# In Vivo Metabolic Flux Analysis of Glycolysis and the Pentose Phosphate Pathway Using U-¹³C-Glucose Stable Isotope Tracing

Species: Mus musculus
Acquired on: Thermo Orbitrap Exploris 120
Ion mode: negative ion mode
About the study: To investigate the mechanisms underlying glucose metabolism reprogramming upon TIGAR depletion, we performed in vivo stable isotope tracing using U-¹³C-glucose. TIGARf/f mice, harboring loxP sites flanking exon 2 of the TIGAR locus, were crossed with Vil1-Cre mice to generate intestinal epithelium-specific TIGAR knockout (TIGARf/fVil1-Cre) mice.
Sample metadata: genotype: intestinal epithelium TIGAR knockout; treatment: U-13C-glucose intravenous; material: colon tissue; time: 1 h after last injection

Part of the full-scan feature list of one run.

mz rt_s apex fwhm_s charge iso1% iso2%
1032.0944 234 3.6e5 1 - - -
862.0347 234 1.2e6 2 1 24 -
829.0779 234 4.1e5 1 - - -
1026.0404 234 3.7e5 1 - - -
127.0013 235 1.1e6 4 - - -
537.0167 235 1.0e6 5 - - -
291.0074 235 9.3e5 6 - - -
280.9786 235 5.3e5 6 - - -
96.7569 235 2.9e5 1 - - -
731.0124 235 2.1e6 8 - - -
1002.5502 235 1.5e6 3 - - -
932.0263 235 9.2e5 1 - - -
619.0194 235 9.2e5 5 - - -
800.0491 235 5.4e5 5 - - -
690.9935 235 4.9e5 5 - - -
977.0212 235 4.9e5 1 - - -
76.2559 235 4.0e5 2 - - -
283.0285 235 4.0e5 3 - - -
932.5275 235 3.5e5 5 - - -
137.7590 235 3.1e5 5 - - -
1014.0291 235 7.8e5 5 - - -
106.7838 235 5.9e5 4 - - -
783.0255 235 4.9e5 4 - - -
116.9725 235 4.7e5 8 - - -
444.9845 235 3.7e5 5 - - -
961.5487 235 1.4e6 2 - - -
920.5475 235 7.8e5 4 - - -
362.9817 235 4.7e5 6 - - -
634.0559 235 4.6e5 3 - - -
552.0499 235 4.5e5 4 - - -
88.6722 235 4.4e5 4 - - -
306.0204 235 3.9e5 3 - - -
158.2599 235 3.1e5 5 - - -
88.5607 236 1.9e6 4 - - -
920.0460 236 1.8e6 2 - - -
70.4491 236 1.1e6 4 - - -
79.5607 236 1.0e6 4 - - -
97.6723 236 1.0e6 4 - - -
973.0278 236 9.9e5 4 - - -
1043.5523 236 9.7e5 4 2 130 -
373.0104 236 7.8e5 6 - - -
891.0245 236 7.2e5 4 - - -
526.9874 236 6.3e5 3 - - -
606.9194 236 5.5e5 4 - - -
822.0058 236 5.4e5 7 - - -
447.0349 236 4.7e5 6 - - -
97.7838 236 2.8e5 2 - - -
455.0135 236 7.9e5 2 - - -
345.0155 236 4.5e5 6 - - -
117.2580 236 3.2e5 4 - - -
554.0401 236 9.2e5 4 - - -
693.0758 236 6.4e5 4 - - -
209.0043 236 4.4e5 5 - - -
973.5287 236 4.1e5 4 - - -
701.0226 236 7.7e5 6 - - -
1014.5307 236 6.2e5 5 - - -
403.0000 237 7.0e5 4 - - -
856.0782 237 6.7e5 5 - - -
986.0113 237 5.0e5 6 - - -
119.9761 237 4.0e5 3 - - -
774.0753 237 1.9e6 5 - - -
509.0216 237 7.1e5 8 - - -
119.0543 237 4.4e5 4 - - -
320.9969 237 3.9e5 5 - - -
99.0063 237 3.9e5 2 - - -
171.0275 237 3.9e5 5 - - -
282.0571 237 1.6e6 5 - - -
1045.0551 237 3.1e5 2 - - -
201.0710 238 1.9e6 4 1 23 -
74.0247 238 1.4e6 5 - - -
938.0812 238 6.0e5 2 - - -
568.0096 238 4.4e5 7 - - -
977.0211 238 3.9e5 5 - - -
857.0818 238 2.3e5 2 - - -
259.0911 238 2.0e6 4 - - -
985.0083 238 1.9e6 6 - - -
574.9935 238 1.0e6 5 - - -
492.9903 238 6.8e5 8 - - -
657.9999 238 6.3e5 4 - - -
265.0476 238 6.2e5 4 - - -
410.9872 238 5.8e5 8 - - -
427.0186 238 5.1e5 6 - - -
944.0067 238 3.7e5 3 - - -
814.0188 238 3.1e5 4 - - -
365.0315 238 2.9e5 6 - - -
650.0127 238 5.2e5 7 1 37 -
263.0125 238 2.7e5 4 - - -
903.0056 238 2.0e6 6 - - -
775.0787 238 4.4e5 4 - - -
1026.0096 238 3.1e5 3 - - -
378.1041 239 5.6e5 2 - - -
252.0659 239 4.1e5 2 - - -
73.0295 239 2.7e5 18 - - -
944.5080 239 2.5e5 2 - - -
656.9965 239 1.5e6 8 - - -
591.0246 239 3.7e5 3 - - -
833.4849 239 2.4e5 2 - - -
904.0090 239 4.9e5 6 - - -
862.0037 239 3.7e5 3 - - -
283.0286 239 2.7e5 3 - - -
914.9867 239 2.6e5 3 - - -
423.1120 239 2.2e5 3 - - -
996.9894 239 2.1e5 2 - - -
821.0026 239 2.1e6 7 - - -
567.0063 239 2.0e6 8 - - -
181.0288 239 9.8e5 1 - - -
732.0157 239 4.8e5 7 - - -
791.9818 239 3.2e5 3 - - -
780.0007 239 3.0e5 2 - - -
130.0874 239 3.0e5 2 - - -
636.0095 239 2.3e5 3 - - -
649.0093 240 1.9e6 8 - - -
895.0183 240 6.3e5 7 - - -
955.9885 240 2.3e5 2 - - -
813.0154 240 1.1e6 7 - - -
754.9735 240 3.4e5 4 - - -
225.9945 240 2.6e5 4 - - -
307.9975 240 2.4e5 3 - - -
918.9792 240 2.4e5 3 - - -
840.9697 240 2.3e5 1 - - -
89.0244 241 1.4e6 1 - - -
88.0404 241 1.4e6 5 - - -
485.0032 241 9.2e5 8 1 14 -
201.0255 241 7.3e5 20 - - -
836.9763 241 3.4e5 2 - - -
544.0404 241 2.4e5 2 - - -
926.9668 241 2.4e5 3 - - -
190.0155 241 6.8e5 1 - - -
143.9914 241 7.5e5 4 - - -
341.1089 241 5.8e5 8 - - -
764.0371 241 4.5e5 2 1 27 -
672.9705 241 3.0e5 4 - - -
518.0279 241 8.6e5 2 1 16 -
119.0170 241 8.5e5 2 - - -
600.0310 241 8.4e5 2 1 16 -
682.0339 241 6.4e5 2 1 23 -
335.1477 241 2.4e5 5 - - -
436.0248 242 1.0e6 3 1 10 -
192.9899 242 4.1e5 1 - - -
208.1190 242 3.2e5 4 - - -
203.0286 242 1.1e6 7 1 6 -
354.0217 242 1.1e6 3 1 11 -
272.0186 242 5.7e5 3 1 9 -
110.0083 242 4.1e5 1 - - -
403.0203 242 3.7e5 2 - - -
485.0232 242 2.7e5 2 - - -
787.9985 242 2.6e5 3 1 26 -
298.1296 242 2.1e5 8 - - -
145.9655 242 3.5e5 2 - - -
705.9954 242 2.9e5 3 - - -
255.0091 242 2.2e5 2 - - -
623.9921 242 2.1e5 3 - - -
221.0307 242 1.5e6 3 - - -
85.0043 242 6.6e5 8 - - -
546.2530 242 6.4e5 3 1 24 -
235.9737 242 3.2e5 5 - - -
192.9900 243 1.1e6 2 - - -
194.9641 243 3.3e5 2 - - -
75.0087 243 3.2e5 2 - - -
89.0244 243 1.4e6 3 - - -
450.1287 243 4.6e5 2 1 16 -
148.9400 243 2.9e5 2 - - -
434.0978 243 2.5e5 2 - - -
71.0138 243 2.2e5 5 - - -
239.0773 243 9.8e5 2 1 7 -
348.0970 243 4.9e5 2 1 16 -
149.0455 243 4.6e5 2 - - -
142.9986 243 3.8e5 1 - - -
196.9943 244 3.1e5 8 - - -
282.0291 244 2.6e5 2 - - -
154.9474 244 6.2e5 4 - - -
119.9761 244 4.6e5 4 - - -
174.0408 244 4.2e5 12 1 8 -
172.9579 244 4.2e5 4 - - -
241.0929 244 3.5e5 6 1 10 -
146.9660 245 1.2e6 8 - - -
173.0091 245 4.8e5 3 - - -
89.0244 245 1.3e6 3 - - -
119.9761 245 4.0e5 3 - - -
378.1042 246 3.6e5 3 1 16 -
173.0091 246 7.2e5 1 - - -
223.0200 246 1.0e6 3 - - -
220.0075 247 5.4e5 10 - - -
116.9725 247 3.7e5 2 - - -
173.0091 247 8.6e5 2 - - -
172.9579 247 5.9e5 3 - - -
75.0088 247 5.3e5 6 - - -
158.9391 247 3.9e5 7 - - -
143.9914 247 3.9e5 3 - - -
236.9528 247 2.5e5 6 - - -
116.9286 247 1.9e6 3 - - -
154.9474 247 9.6e5 8 - - -
191.0197 247 3.5e5 6 - - -
232.9247 248 4.1e5 8 - - -
134.0472 248 2.1e5 2 - - -
116.9286 248 2.1e6 2 - - -
175.0248 248 6.9e5 3 - - -
116.9725 248 3.3e5 1 - - -
116.0466 249 2.7e5 1 - - -
194.9058 249 1.2e6 5 - - -
124.0074 249 7.7e5 1 - - -
272.8832 249 2.2e5 4 - - -
85.0043 249 4.3e5 5 - - -
143.9914 249 3.7e5 1 - - -
117.9287 249 2.6e5 7 - - -
196.9943 249 2.1e5 8 - - -
290.9450 249 4.2e5 5 - - -
198.0496 249 4.0e5 2 1 8 -
115.0037 250 3.5e5 3 - - -
172.9579 251 5.3e5 6 - - -
124.0074 251 7.7e5 2 - - -
179.0561 251 6.5e5 5 - - -
147.0299 251 2.3e5 9 - - -
165.0404 251 4.4e5 3 - - -
129.0194 252 6.7e5 12 - - -
259.0129 252 1.8e6 8 1 8 5
115.0037 252 8.3e5 2 - - -
134.0472 252 2.2e5 5 - - -
124.0074 252 9.6e5 3 - - -
191.0197 252 4.9e5 2 - - -
209.0303 252 4.0e5 5 - - -
75.0088 252 1.3e6 4 - - -
324.0929 253 3.8e5 2 - - -
327.1029 253 3.5e5 2 - - -
156.9909 253 2.2e5 14 - - -
118.0510 253 1.7e6 2 1 6 -
142.9986 253 1.4e6 1 - - -
147.0299 253 4.0e5 2 - - -
89.0244 253 1.6e6 14 - - -
165.0404 253 7.0e5 2 1 9 -
117.0194 253 2.3e5 7 - - -
116.9286 254 8.8e5 2 - - -
154.9474 254 5.7e5 2 - - -
217.0030 254 5.2e5 20 - - -
88.0405 254 5.1e5 2 - - -
209.1547 254 3.1e5 5 - - -
112.0517 254 1.2e6 2 - - -
181.0482 254 2.4e5 4 - - -
165.0404 254 6.8e5 2 - - -
228.0643 254 4.4e5 2 1 7 -
234.9758 255 2.3e5 19 - - -
161.0455 255 2.4e5 1 - - -
176.0281 255 1.3e6 2 - - -
116.9286 255 9.8e5 4 - - -
87.0087 255 8.7e5 2 - - -
124.0074 255 7.4e5 3 1 3 -
154.9474 255 4.6e5 2 - - -
145.0618 255 3.7e5 1 - - -
275.0409 256 2.5e5 2 1 14 -
239.0772 256 5.5e5 4 1 10 -
191.0197 256 5.3e5 4 - - -
156.0278 256 6.4e5 1 1 5 -
215.0328 256 4.5e5 2 - - -
113.0244 256 3.8e5 2 - - -
146.0651 256 2.1e5 1 - - -
173.0092 257 1.9e6 7 - - -
195.0510 257 1.3e6 1 - - -
226.9964 257 9.2e5 5 - - -
85.0295 257 6.0e5 1 - - -
165.0404 257 5.1e5 2 - - -
208.9857 257 3.9e5 13 - - -
228.9934 257 3.2e5 4 - - -
161.0455 257 3.1e5 2 - - -
168.0778 257 3.0e5 2 - - -
129.0194 257 8.8e5 4 - - -
99.0088 257 8.0e5 3 - - -
112.9881 257 3.2e5 4 - - -
361.0129 257 2.4e5 2 - - -
156.0279 257 5.7e5 1 1 6 -
147.0685 257 4.1e5 1 - - -
230.0394 257 3.2e5 2 - - -
254.0154 257 2.5e5 2 - - -
234.9915 257 6.4e5 5 - - -
227.0649 257 6.3e5 2 1 22 -
345.0875 257 2.9e5 3 1 31 -
260.0024 257 2.2e5 2 - - -
274.9501 258 1.2e6 5 - - -
313.1130 258 1.1e6 2 - - -
314.1164 258 5.0e5 2 - - -
620.3099 258 2.1e5 5 - - -
181.0449 258 1.2e6 2 - - -
343.0758 258 1.1e6 2 1 26 -
112.0517 258 1.3e6 7 - - -
256.9395 258 9.1e5 5 - - -
755.0772 258 2.9e5 4 - - -
101.0244 259 1.9e6 2 - - -
148.0720 259 5.9e5 4 - - -
730.1786 259 3.7e5 3 - - -
510.1828 259 2.8e5 2 - - -
542.0931 259 2.2e5 4 - - -
109.0408 259 5.7e5 4 - - -
198.0610 259 4.4e5 4 - - -
1005.0358 259 3.0e5 3 - - -
199.0645 259 2.3e5 5 - - -
129.0387 259 2.1e5 4 - - -
181.0449 259 1.8e6 2 - - -
443.0572 259 1.5e6 2 1 18 -
147.0685 259 1.5e6 2 - - -
201.0710 259 1.4e6 4 1 17 15
191.0197 259 1.2e6 4 - - -
791.0488 259 1.0e6 3 1 31 -
133.0143 259 8.3e5 5 - - -
131.0350 259 7.4e5 2 - - -
421.0752 259 6.7e5 2 - - -
839.0849 259 5.5e5 2 1 30 -
152.9959 259 4.7e5 2 - - -
179.0383 259 3.6e5 4 - - -
197.0577 259 3.6e5 4 - - -
459.0311 259 2.7e5 2 - - -
989.0623 259 2.7e5 2 - - -
587.0268 260 2.0e6 2 1 23 8
785.0411 260 1.6e6 2 1 28 13
73.0295 260 1.4e6 4 - - -
72.9931 260 1.3e6 3 - - -
641.0709 260 1.1e6 2 - - -
128.0353 260 1.0e6 4 - - -
351.0568 260 8.6e5 3 - - -
147.0299 260 8.1e5 5 - - -
174.0171 260 7.1e5 2 - - -
83.0138 260 6.3e5 4 - - -
801.0142 260 5.4e5 2 - - -
855.0585 260 5.3e5 2 - - -
657.0450 260 5.0e5 2 - - -
119.0171 260 3.9e5 4 - - -
178.0323 260 3.5e5 3 - - -
157.0142 260 2.6e5 4 - - -
606.9115 260 2.1e5 2 - - -
203.0866 260 2.1e6 4 - - -
127.0037 260 1.4e6 3 1 15 -
129.0194 260 1.3e6 4 - - -
358.0463 260 1.3e6 3 1 17 53
807.0226 260 1.0e6 3 1 19 -
111.0088 260 4.7e5 7 - - -
372.0309 260 4.2e5 2 - - -
593.0345 260 3.0e5 2 - - -
253.0021 260 2.6e5 4 - - -
570.0450 260 2.3e5 2 - - -
769.0672 260 1.6e6 2 1 34 -
375.0025 260 3.3e5 2 - - -
279.2330 260 2.9e5 24 - - -
928.1916 260 2.4e5 2 - - -
395.0206 260 7.6e5 3 - - -
541.0899 260 5.5e5 4 - - -
822.9968 260 4.2e5 3 - - -
603.0007 260 4.1e5 3 - - -
746.1524 260 2.4e5 3 - - -
983.0535 260 2.2e5 1 - - -
410.9947 261 2.9e5 4 - - -
557.0635 261 2.2e5 4 - - -
98.9490 261 2.1e5 1 - - -
129.0578 261 2.1e5 1 - - -
739.1038 261 3.7e5 4 - - -
74.0247 261 9.1e5 3 - - -
112.0517 261 1.3e6 3 - - -
260.0024 261 3.8e5 2 - - -
142.9986 262 1.5e6 1 - - -
227.0649 262 7.2e5 1 1 24 -
226.9964 262 5.0e5 2 - - -
135.0299 262 1.5e6 1 - - -
146.0652 262 1.3e6 1 - - -
290.9450 262 2.6e5 2 - - -
167.0438 262 2.2e5 4 1 18 -
257.0780 262 2.2e5 2 - - -
142.9986 263 1.7e6 1 1 7 -
173.0092 263 1.3e6 2 1 6 -
227.0649 263 8.1e5 2 1 21 14
116.9286 263 6.9e5 2 - - -
99.0088 263 4.6e5 7 - - -
134.0472 263 2.6e5 15 - - -
230.0394 263 9.0e5 2 1 18 10
313.1130 263 1.8e6 3 1 35 24
71.0139 263 1.2e6 2 - - -
361.0906 263 8.0e5 2 1 21 34
165.0404 263 5.3e5 1 - - -
388.1097 263 4.6e5 2 1 26 -
146.0652 263 1.9e6 4 - - -
474.1932 263 4.9e5 2 1 33 23
375.0697 263 2.4e5 2 1 15 -
402.1646 264 1.6e6 3 1 28 13
89.0244 264 1.3e6 2 - - -
147.0686 264 1.2e6 3 - - -
737.2259 264 2.3e5 2 1 30 -
784.1498 264 9.5e5 4 1 31 -
163.0612 264 3.0e5 2 - - -
852.3040 264 2.8e5 2 - - -
328.1242 264 2.7e5 2 - - -
444.1721 264 2.3e5 2 - - -
127.0513 264 2.1e6 1 - - -
655.2227 264 8.2e5 5 - - -
175.0724 264 3.1e5 2 - - -
74.0247 264 8.6e5 1 - - -
71.0139 264 7.5e5 5 - - -
398.1196 264 7.5e5 5 - - -
199.0644 264 3.2e5 2 - - -
913.3286 264 3.1e5 4 - - -
129.0580 264 2.9e5 4 - - -
165.0404 265 2.1e6 2 - - -
168.0431 265 1.1e6 2 - - -
154.0622 265 1.1e6 2 - - -
152.9958 265 9.5e5 2 - - -
